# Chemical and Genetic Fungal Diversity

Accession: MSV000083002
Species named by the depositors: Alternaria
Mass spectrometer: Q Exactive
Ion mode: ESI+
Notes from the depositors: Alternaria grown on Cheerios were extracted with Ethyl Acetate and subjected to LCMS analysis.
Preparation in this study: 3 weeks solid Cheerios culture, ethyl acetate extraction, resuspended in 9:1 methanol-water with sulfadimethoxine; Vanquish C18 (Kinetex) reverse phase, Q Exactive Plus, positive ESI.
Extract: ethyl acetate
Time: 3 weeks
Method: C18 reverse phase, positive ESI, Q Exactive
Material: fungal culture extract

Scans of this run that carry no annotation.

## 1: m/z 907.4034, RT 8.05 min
**over 50%** 282.146,907.403
**10 to 50%** 298.141,299.149,613.233
**up to 10%** 280.131,281.135,283.150,300.153,323.173,340.174,372.087,389.089,583.185,608.254,609.256,614.236,631.244

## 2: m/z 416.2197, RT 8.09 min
**over 50%** 370.116,375.193,393.132
**10 to 50%** 255.099,375.121,376.197,394.135
**up to 10%** 200.092,214.107,256.103,269.115,296.126,334.092,352.105,371.119,376.124,398.268,416.218

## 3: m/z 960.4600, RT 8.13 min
**over 50%** 608.254
**10 to 50%** 609.256,649.280
**up to 10%** 606.255,607.258,626.264,650.283

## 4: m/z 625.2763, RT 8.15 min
**over 50%** 273.073
**10 to 50%** 255.099,375.193
**up to 10%** 251.092,252.095,255.063,256.103,274.077,314.100,376.196,607.267,625.275

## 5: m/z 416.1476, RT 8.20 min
**over 50%** 370.116,393.132
**10 to 50%** 253.195,255.099,271.206,375.121,375.193,394.135,398.268,416.148
**up to 10%** 58.065,119.086,200.092,214.107,272.209,352.104,371.119,376.196

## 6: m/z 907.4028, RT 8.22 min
**over 50%** 907.403
**10 to 50%** 282.146,298.141,299.149,613.232
**up to 10%** 280.131,281.135,283.150,300.153,323.173,340.176,372.086,583.184,608.254,609.258,614.235,631.243,632.247

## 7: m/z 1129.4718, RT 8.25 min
**over 50%** 617.269
**10 to 50%** 616.275,618.276,852.306
**up to 10%** 131.049,275.118,302.128,360.128,376.123,437.072,514.181,532.192,615.276,669.219,770.280,788.291,834.292,853.309

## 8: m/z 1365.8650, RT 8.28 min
**over 50%** 253.154,271.165,366.238,384.249,483.317,568.369,798.495
**10 to 50%** 156.138,184.133,199.144,201.123,227.139,300.191,338.243,340.222,352.223,370.233,468.281

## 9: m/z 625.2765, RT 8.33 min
**over 50%** 273.073
**10 to 50%** 255.099,375.193
**up to 10%** 251.091,255.063,256.103,274.077,314.099,376.196,607.266,625.277

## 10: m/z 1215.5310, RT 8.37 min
**over 50%** 584.254,688.279,706.290
**10 to 50%** 319.086,320.094,337.097,338.104,360.113,361.120,364.035,474.145,485.137,487.152,585.258,591.178,689.284,707.293,828.327

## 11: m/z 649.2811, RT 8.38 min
**over 50%** 608.254
**10 to 50%** 251.091,609.257,649.281
**up to 10%** 95.086,139.039,173.132,199.148,233.081,252.095,278.175,279.178,297.149,353.211,354.212,590.254,607.260,626.263

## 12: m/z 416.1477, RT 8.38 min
**over 50%** 370.116,393.132
**10 to 50%** 375.121,394.135,416.148
**up to 10%** 69.070,125.096,200.092,214.107,253.195,256.012,271.206,334.092,352.105,371.119,376.124,398.267
